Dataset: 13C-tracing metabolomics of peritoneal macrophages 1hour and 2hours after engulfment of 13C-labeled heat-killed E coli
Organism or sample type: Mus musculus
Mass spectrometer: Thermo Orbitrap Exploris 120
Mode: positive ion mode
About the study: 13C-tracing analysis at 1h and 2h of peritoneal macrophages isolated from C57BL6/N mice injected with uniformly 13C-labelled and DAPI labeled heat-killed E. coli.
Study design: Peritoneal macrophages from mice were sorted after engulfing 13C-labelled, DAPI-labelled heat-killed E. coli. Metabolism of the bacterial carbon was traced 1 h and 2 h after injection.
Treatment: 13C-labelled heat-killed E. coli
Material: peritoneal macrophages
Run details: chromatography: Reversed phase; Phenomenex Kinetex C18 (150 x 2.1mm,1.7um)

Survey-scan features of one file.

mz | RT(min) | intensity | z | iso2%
107.071 | 1.89 | 1.1e5 | - | -
212.165 | 1.89 | 7.7e4 | - | -
155.994 | 1.89 | 6.4e4 | - | -
121.023 | 1.89 | 4.9e4 | - | -
111.522 | 1.90 | 7.6e5 | - | -
100.510 | 1.90 | 6.5e5 | - | -
339.285 | 1.90 | 2.9e5 | - | -
302.305 | 1.90 | 1.3e5 | - | -
337.279 | 1.90 | 8.9e4 | - | -
346.231 | 1.90 | 6.1e4 | - | -
230.175 | 1.90 | 5.5e4 | - | -
360.274 | 1.90 | 4.9e4 | - | -
367.209 | 1.90 | 6.0e5 | 1 | -
113.017 | 1.90 | 4.6e5 | - | -
111.519 | 1.90 | 2.8e5 | - | -
91.505 | 1.90 | 2.8e5 | - | -
158.986 | 1.90 | 2.1e5 | - | -
229.141 | 1.90 | 1.1e5 | - | -
207.159 | 1.90 | 1.0e5 | - | -
313.237 | 1.90 | 8.5e4 | - | -
279.019 | 1.90 | 6.8e4 | - | -
178.949 | 1.90 | 4.6e4 | - | -
327.217 | 1.91 | 3.8e5 | 1 | -
117.960 | 1.91 | 1.6e5 | - | -
390.285 | 1.91 | 8.0e4 | - | -
172.206 | 1.91 | 7.6e4 | - | -
183.138 | 1.91 | 6.1e4 | - | -
251.162 | 1.91 | 6.1e4 | - | -
133.975 | 1.91 | 5.9e4 | - | -
786.449 | 1.91 | 4.8e4 | - | -
119.014 | 1.91 | 2.4e5 | - | -
349.258 | 1.91 | 2.1e5 | 1 | -
213.185 | 1.91 | 1.2e5 | - | -
233.078 | 1.91 | 7.2e4 | - | -
232.137 | 1.92 | 4.1e5 | 1 | -
371.240 | 1.92 | 1.2e5 | - | -
183.078 | 1.92 | 7.7e4 | - | -
411.304 | 1.92 | 6.6e4 | - | -
235.147 | 1.92 | 6.4e4 | - | -
353.145 | 1.92 | 6.1e4 | - | -
268.063 | 1.92 | 5.2e4 | - | -
112.518 | 1.92 | 1.4e5 | - | -
219.195 | 1.92 | 9.9e4 | - | -
790.559 | 1.92 | 9.2e4 | - | -
269.211 | 1.92 | 6.1e4 | - | -
252.973 | 1.92 | 5.1e4 | - | -
526.293 | 1.92 | 4.9e4 | - | -
222.146 | 1.92 | 4.6e4 | - | -
335.106 | 1.93 | 2.1e5 | 1 | -
176.071 | 1.93 | 8.6e4 | - | -
357.088 | 1.93 | 7.9e4 | - | -
200.164 | 1.93 | 6.5e4 | - | -
160.043 | 1.93 | 1.1e5 | - | -
295.152 | 1.93 | 7.0e4 | - | -
413.247 | 1.93 | 7.0e4 | - | -
386.290 | 1.93 | 7.0e4 | - | -
423.236 | 1.93 | 6.4e4 | - | -
226.180 | 1.94 | 5.5e5 | 1 | -
244.191 | 1.94 | 4.5e5 | 1 | -
132.531 | 1.94 | 3.9e5 | - | -
266.173 | 1.94 | 2.6e5 | - | -
90.008 | 1.94 | 1.0e5 | - | -
271.274 | 1.94 | 7.8e4 | - | -
318.300 | 1.94 | 6.0e4 | - | -
482.361 | 1.94 | 5.3e4 | - | -
90.507 | 1.94 | 8.1e5 | - | -
230.248 | 1.94 | 3.4e5 | - | -
109.522 | 1.94 | 2.4e5 | - | -
175.169 | 1.94 | 1.3e5 | - | -
290.269 | 1.94 | 8.9e4 | - | -
165.991 | 1.94 | 8.4e4 | - | -
385.183 | 1.94 | 6.3e4 | - | -
250.619 | 1.94 | 5.4e4 | - | -
181.122 | 1.94 | 5.1e4 | - | -
157.159 | 1.94 | 4.9e4 | - | -
316.285 | 1.94 | 4.6e4 | - | -
131.534 | 1.95 | 9.3e5 | - | -
405.285 | 1.95 | 9.2e5 | 1 | -
132.035 | 1.95 | 1.3e5 | - | -
209.013 | 1.95 | 1.0e5 | - | -
251.619 | 1.95 | 8.3e4 | - | -
199.130 | 1.95 | 7.9e4 | - | -
367.173 | 1.95 | 7.3e4 | - | -
184.002 | 1.95 | 7.0e4 | - | -
211.169 | 1.95 | 6.8e4 | - | -
230.106 | 1.95 | 6.8e4 | - | -
422.311 | 1.95 | 5.0e5 | 1 | -
139.988 | 1.95 | 3.9e5 | - | -
450.343 | 1.95 | 3.0e5 | 1 | -
524.371 | 1.95 | 2.5e5 | - | -
443.241 | 1.95 | 1.7e5 | - | -
369.263 | 1.95 | 1.7e5 | 1 | -
114.017 | 1.95 | 1.3e5 | - | -
115.076 | 1.95 | 1.3e5 | - | -
384.290 | 1.95 | 1.1e5 | - | -
140.996 | 1.95 | 8.2e4 | - | -
141.091 | 1.95 | 6.4e4 | - | -
285.290 | 1.95 | 5.7e4 | - | -
186.222 | 1.96 | 2.1e5 | - | -
141.983 | 1.96 | 1.7e5 | - | -
388.306 | 1.96 | 1.0e5 | - | -
272.258 | 1.96 | 9.7e4 | - | -
143.959 | 1.96 | 6.1e4 | - | -
311.146 | 1.96 | 5.8e4 | - | -
91.009 | 1.96 | 5.4e4 | - | -
311.221 | 1.96 | 5.4e4 | - | -
365.194 | 1.96 | 4.6e4 | - | -
245.211 | 1.96 | 1.8e5 | - | -
331.260 | 1.96 | 7.4e4 | - | -
133.530 | 1.96 | 5.6e4 | - | -
288.290 | 1.97 | 3.3e5 | 1 | -
207.018 | 1.97 | 2.5e5 | - | -
344.280 | 1.97 | 2.1e5 | 1 | -
399.764 | 1.97 | 1.8e5 | 2 | -
525.375 | 1.97 | 6.8e4 | - | -
304.285 | 1.97 | 4.6e4 | - | -
227.201 | 1.97 | 3.3e5 | 1 | -
244.264 | 1.97 | 1.4e5 | - | -
429.217 | 1.97 | 7.9e4 | - | -
179.143 | 1.97 | 5.0e4 | - | -
791.562 | 1.97 | 4.6e4 | - | -
343.295 | 1.98 | 4.7e5 | 1 | -
186.131 | 1.98 | 1.6e5 | - | -
298.274 | 1.98 | 1.4e5 | - | -
267.193 | 1.98 | 9.6e4 | - | -
215.164 | 1.98 | 9.2e4 | - | -
240.232 | 1.98 | 5.4e4 | - | -
237.147 | 1.98 | 5.3e4 | - | -
334.186 | 1.98 | 5.0e4 | - | -
365.278 | 1.98 | 2.5e5 | 1 | -
400.764 | 1.98 | 1.9e5 | - | -
214.180 | 1.98 | 1.5e5 | - | -
236.162 | 1.98 | 1.2e5 | - | -
197.154 | 1.98 | 1.1e5 | - | -
99.081 | 1.98 | 7.2e4 | - | -
249.221 | 1.98 | 5.7e4 | - | -
414.321 | 1.98 | 1.1e5 | - | -
526.314 | 1.98 | 9.3e4 | - | -
227.164 | 1.98 | 9.0e4 | - | -
369.225 | 1.98 | 7.0e4 | - | -
401.761 | 1.98 | 6.9e4 | - | -
383.259 | 1.98 | 5.9e4 | - | -
280.263 | 1.98 | 5.9e4 | - | -
125.096 | 1.98 | 4.5e4 | - | -
357.239 | 1.98 | 4.5e4 | - | -
163.112 | 1.99 | 4.4e5 | 1 | -
249.162 | 1.99 | 2.8e5 | - | -
216.141 | 1.99 | 2.1e5 | - | -
627.535 | 1.99 | 9.5e4 | - | -
415.194 | 1.99 | 7.4e4 | - | -
383.204 | 1.99 | 5.8e4 | - | -
370.295 | 1.99 | 1.5e5 | 1 | -
235.114 | 1.99 | 9.8e4 | - | -
426.194 | 1.99 | 5.4e4 | - | -
299.110 | 2.00 | 4.8e5 | 1 | -
277.128 | 2.00 | 1.5e5 | - | -
530.324 | 2.00 | 1.3e5 | - | -
428.194 | 2.00 | 1.0e5 | - | -
683.471 | 2.00 | 5.9e4 | - | -
200.237 | 2.00 | 5.3e4 | - | -
393.298 | 2.00 | 4.8e4 | - | -
340.230 | 2.00 | 3.1e5 | 1 | -
326.215 | 2.00 | 2.1e5 | - | -
375.212 | 2.00 | 1.9e5 | - | -
277.216 | 2.00 | 1.6e5 | - | -
213.600 | 2.00 | 1.3e5 | - | -
322.186 | 2.00 | 1.2e5 | - | -
327.141 | 2.00 | 1.2e5 | - | -
214.601 | 2.00 | 1.2e5 | - | -
155.143 | 2.00 | 1.1e5 | - | -
348.274 | 2.00 | 8.6e4 | - | -
814.559 | 2.00 | 7.9e4 | 1 | -
195.138 | 2.00 | 7.0e4 | - | -
318.300 | 2.00 | 6.9e4 | - | -
426.171 | 2.00 | 6.4e4 | - | -
904.592 | 2.00 | 6.2e4 | - | -
236.112 | 2.00 | 5.9e4 | - | -
349.199 | 2.00 | 5.7e4 | - | -
411.189 | 2.00 | 5.1e4 | - | -
628.539 | 2.00 | 5.0e4 | - | -
223.988 | 2.01 | 5.8e5 | - | -
376.306 | 2.01 | 1.4e5 | - | -
836.544 | 2.01 | 1.1e5 | - | -
887.565 | 2.01 | 9.2e4 | 1 | -
185.117 | 2.01 | 8.5e4 | - | -
350.217 | 2.01 | 7.1e4 | - | -
544.346 | 2.01 | 6.1e4 | - | -
369.204 | 2.01 | 6.0e4 | - | -
425.251 | 2.01 | 5.1e4 | - | -
302.305 | 2.01 | 4.4e5 | - | -
450.343 | 2.01 | 3.6e5 | 1 | -
788.544 | 2.01 | 2.9e5 | - | -
369.264 | 2.01 | 1.4e5 | - | -
838.560 | 2.01 | 8.6e4 | - | -
354.932 | 2.01 | 8.2e4 | - | -
155.107 | 2.01 | 7.4e4 | - | -
762.528 | 2.02 | 9.4e4 | 1 | -
214.253 | 2.02 | 7.2e4 | - | -
136.022 | 2.02 | 7.0e4 | - | -
235.130 | 2.02 | 5.2e4 | - | -
371.316 | 2.02 | 5.0e4 | - | -
272.258 | 2.02 | 6.8e5 | 1 | -
526.293 | 2.02 | 1.5e5 | 1 | -
294.240 | 2.02 | 1.1e5 | - | -
241.216 | 2.02 | 7.5e4 | - | -
784.513 | 2.02 | 6.0e4 | - | -
909.547 | 2.02 | 5.3e4 | - | -
225.185 | 2.02 | 5.1e4 | - | -
416.337 | 2.02 | 3.2e5 | 1 | -
69.070 | 2.02 | 1.6e5 | - | -
399.361 | 2.02 | 1.5e5 | - | -
813.548 | 2.02 | 1.2e5 | - | -
143.143 | 2.02 | 8.0e4 | - | -
270.316 | 2.02 | 7.5e4 | - | -
446.326 | 2.02 | 6.0e4 | - | -
385.183 | 2.02 | 5.7e4 | - | -
282.279 | 2.03 | 8.4e5 | 1 | -
261.110 | 2.03 | 1.3e5 | - | -
228.196 | 2.03 | 8.6e5 | 1 | -
250.178 | 2.03 | 5.9e5 | 1 | -
386.358 | 2.03 | 2.2e5 | - | -
425.215 | 2.03 | 2.1e5 | - | -
397.325 | 2.03 | 1.6e5 | - | -
789.548 | 2.03 | 1.4e5 | - | -
384.351 | 2.03 | 8.3e4 | - | -
337.235 | 2.03 | 7.5e4 | - | -
295.191 | 2.03 | 4.6e4 | - | -
481.310 | 2.04 | 1.6e5 | - | -
140.068 | 2.04 | 9.8e4 | - | -
316.321 | 2.04 | 6.9e4 | - | -
99.014 | 2.04 | 6.1e4 | - | -
450.322 | 2.04 | 5.7e4 | - | -
191.164 | 2.04 | 1.6e5 | - | -
401.266 | 2.04 | 1.2e5 | - | -
351.214 | 2.04 | 1.1e5 | - | -
616.177 | 2.04 | 6.3e4 | - | -
173.154 | 2.04 | 5.1e4 | - | -
115.112 | 2.04 | 4.6e4 | - | -
113.071 | 2.05 | 7.6e5 | - | -
442.353 | 2.05 | 3.2e5 | 1 | -
110.072 | 2.05 | 3.1e5 | - | -
140.082 | 2.05 | 2.4e5 | - | -
115.050 | 2.05 | 1.4e5 | - | -
223.064 | 2.05 | 1.4e5 | - | -
841.578 | 2.05 | 8.5e4 | - | -
224.988 | 2.05 | 7.2e4 | - | -
722.597 | 2.05 | 5.7e4 | - | -
255.159 | 2.05 | 4.6e4 | - | -
266.284 | 2.05 | 4.6e4 | - | -
398.327 | 2.05 | 6.1e5 | 1 | -
524.275 | 2.05 | 9.2e4 | - | -
810.527 | 2.05 | 7.4e4 | - | -
80.618 | 2.05 | 5.2e4 | - | -
409.162 | 2.06 | 3.0e5 | 1 | -
301.075 | 2.06 | 2.9e5 | 1 | -
812.544 | 2.06 | 2.4e5 | - | -
546.488 | 2.06 | 2.3e5 | - | -
387.180 | 2.06 | 1.8e5 | - | -
706.584 | 2.06 | 1.1e5 | - | -
690.507 | 2.06 | 1.1e5 | 1 | -
303.309 | 2.06 | 1.0e5 | - | -
404.207 | 2.06 | 1.0e5 | - | -
335.306 | 2.06 | 8.8e4 | - | -
342.373 | 2.06 | 8.5e4 | - | -
177.164 | 2.06 | 5.7e4 | - | -
357.301 | 2.06 | 5.0e4 | - | -
448.342 | 2.06 | 9.5e5 | 1 | -
210.185 | 2.06 | 9.5e4 | - | -
153.127 | 2.06 | 6.6e4 | - | -
340.357 | 2.06 | 6.2e4 | - | -
195.174 | 2.06 | 6.2e4 | - | -
151.075 | 2.07 | 1.9e5 | - | -
203.201 | 2.07 | 1.7e5 | - | -
142.098 | 2.07 | 6.3e4 | - | -
211.133 | 2.07 | 6.0e4 | - | -
194.140 | 2.07 | 5.5e4 | - | -
424.342 | 2.07 | 4.5e5 | 1 | -
101.071 | 2.07 | 3.8e5 | - | -
376.306 | 2.07 | 2.1e5 | - | -
375.212 | 2.07 | 1.5e5 | - | -
386.327 | 2.07 | 1.5e5 | - | -
277.216 | 2.07 | 1.4e5 | - | -
103.087 | 2.07 | 1.4e5 | - | -
192.138 | 2.07 | 1.1e5 | - | -
369.204 | 2.07 | 8.4e4 | - | -
470.309 | 2.07 | 8.1e4 | - | -
348.274 | 2.07 | 7.4e4 | - | -
185.154 | 2.07 | 7.2e4 | - | -
387.168 | 2.07 | 6.7e4 | - | -
185.190 | 2.07 | 5.8e4 | - | -
385.167 | 2.07 | 5.4e4 | - | -
839.563 | 2.07 | 4.8e4 | - | -
260.168 | 2.07 | 4.5e5 | 1 | -
767.434 | 2.07 | 2.4e5 | 1 | -
840.575 | 2.07 | 1.5e5 | - | -
255.232 | 2.07 | 1.3e5 | - | -
689.560 | 2.07 | 1.1e5 | 1 | -
547.492 | 2.07 | 8.8e4 | - | -
528.309 | 2.07 | 8.4e4 | - | -
336.278 | 2.07 | 5.4e4 | - | -
302.297 | 2.08 | 2.3e5 | - | -
140.082 | 2.08 | 2.2e5 | - | -
258.279 | 2.08 | 1.2e5 | - | -
341.196 | 2.08 | 8.6e4 | - | -
788.523 | 2.08 | 8.4e4 | - | -
263.178 | 2.08 | 7.6e4 | - | -
316.343 | 2.08 | 7.5e4 | - | -
371.327 | 2.08 | 6.3e5 | 1 | -
393.309 | 2.08 | 3.6e5 | 1 | -
78.287 | 2.08 | 1.5e5 | - | -
225.149 | 2.08 | 7.7e4 | - | -
115.050 | 2.09 | 1.5e5 | - | -
101.035 | 2.09 | 1.4e5 | - | -
741.054 | 2.09 | 7.3e4 | 2 | -
279.157 | 2.09 | 5.8e4 | - | -
298.347 | 2.09 | 1.9e5 | - | -
807.573 | 2.09 | 1.0e5 | - | -
225.196 | 2.09 | 8.4e4 | - | -
836.670 | 2.09 | 7.8e4 | - | -
273.242 | 2.09 | 7.3e4 | - | -
299.183 | 2.09 | 6.5e4 | - | -
412.342 | 2.09 | 5.6e4 | - | -
681.484 | 2.09 | 4.9e4 | - | -
294.939 | 2.09 | 4.7e4 | - | -
95.061 | 2.09 | 4.6e4 | - | -
327.008 | 2.10 | 3.2e5 | - | -
329.005 | 2.10 | 3.1e5 | - | -
427.392 | 2.10 | 2.6e5 | - | -
450.358 | 2.10 | 2.1e5 | - | -
102.092 | 2.10 | 1.7e5 | - | -
311.185 | 2.10 | 9.0e4 | - | -
425.386 | 2.10 | 6.2e4 | - | -
793.544 | 2.10 | 6.0e4 | - | -
742.537 | 2.10 | 4.9e4 | - | -
429.399 | 2.10 | 6.5e5 | - | -
330.337 | 2.10 | 5.9e5 | 1 | -
428.396 | 2.10 | 1.3e5 | - | -
199.180 | 2.10 | 1.2e5 | - | -
331.002 | 2.10 | 9.2e4 | - | -
709.515 | 2.10 | 8.4e4 | - | -
113.108 | 2.10 | 8.2e4 | - | -
136.087 | 2.10 | 6.2e4 | - | -
335.219 | 2.10 | 5.8e4 | - | -
397.333 | 2.10 | 5.1e4 | - | -
119.082 | 2.10 | 5.1e4 | - | -
770.563 | 2.10 | 4.9e4 | - | -
124.087 | 2.11 | 7.1e5 | - | -
128.118 | 2.11 | 3.5e5 | - | -
110.071 | 2.11 | 3.5e5 | - | -
126.103 | 2.11 | 3.3e5 | - | -
87.092 | 2.11 | 2.9e5 | - | -
253.264 | 2.11 | 2.9e5 | 1 | -
111.092 | 2.11 | 2.5e5 | - | -
112.087 | 2.11 | 1.6e5 | - | -
209.154 | 2.11 | 1.1e5 | - | -
444.369 | 2.11 | 9.6e4 | - | -
716.523 | 2.11 | 9.3e4 | - | -
179.093 | 2.11 | 7.6e4 | - | -
681.496 | 2.11 | 7.3e4 | - | -
404.124 | 2.11 | 7.1e4 | - | -
362.236 | 2.11 | 6.8e4 | - | -
740.522 | 2.11 | 5.6e4 | - | -
115.087 | 2.11 | 5.1e4 | - | -
123.079 | 2.11 | 5.0e4 | - | -
768.438 | 2.11 | 8.5e4 | - | -
593.406 | 2.11 | 7.4e4 | - | -
353.299 | 2.11 | 5.0e4 | - | -
544.340 | 2.11 | 4.9e4 | - | -
517.291 | 2.11 | 2.8e5 | - | -
501.296 | 2.11 | 2.7e5 | - | -
499.280 | 2.11 | 2.6e5 | - | -
545.286 | 2.11 | 2.3e5 | - | -
476.264 | 2.11 | 2.3e5 | - | -
571.393 | 2.11 | 1.4e5 | - | -
472.269 | 2.11 | 1.3e5 | - | -
256.582 | 2.11 | 1.2e5 | - | -
151.112 | 2.11 | 1.1e5 | - | -
112.520 | 2.11 | 1.0e5 | - | -
422.325 | 2.11 | 9.4e4 | - | -
235.069 | 2.11 | 8.3e4 | - | -
281.138 | 2.12 | 8.0e5 | 1 | -
867.372 | 2.12 | 7.4e5 | 1 | 16
458.254 | 2.12 | 6.8e5 | 1 | -
414.389 | 2.12 | 5.3e5 | 1 | -
814.546 | 2.12 | 4.6e5 | 1 | -
119.084 | 2.12 | 3.4e5 | - | -
295.118 | 2.12 | 3.1e5 | 1 | -
135.081 | 2.12 | 2.5e5 | - | -
94.600 | 2.12 | 2.3e5 | - | -
505.181 | 2.12 | 2.3e5 | 1 | -
299.149 | 2.12 | 2.3e5 | - | -
531.274 | 2.12 | 2.1e5 | - | -
797.590 | 2.12 | 2.0e5 | - | -
446.254 | 2.12 | 1.9e5 | - | -
462.249 | 2.12 | 1.6e5 | - | -
172.170 | 2.12 | 1.6e5 | - | -
255.582 | 2.12 | 1.4e5 | - | -
406.338 | 2.12 | 1.3e5 | 2 | -
94.050 | 2.12 | 1.2e5 | - | -
555.318 | 2.12 | 1.2e5 | - | -
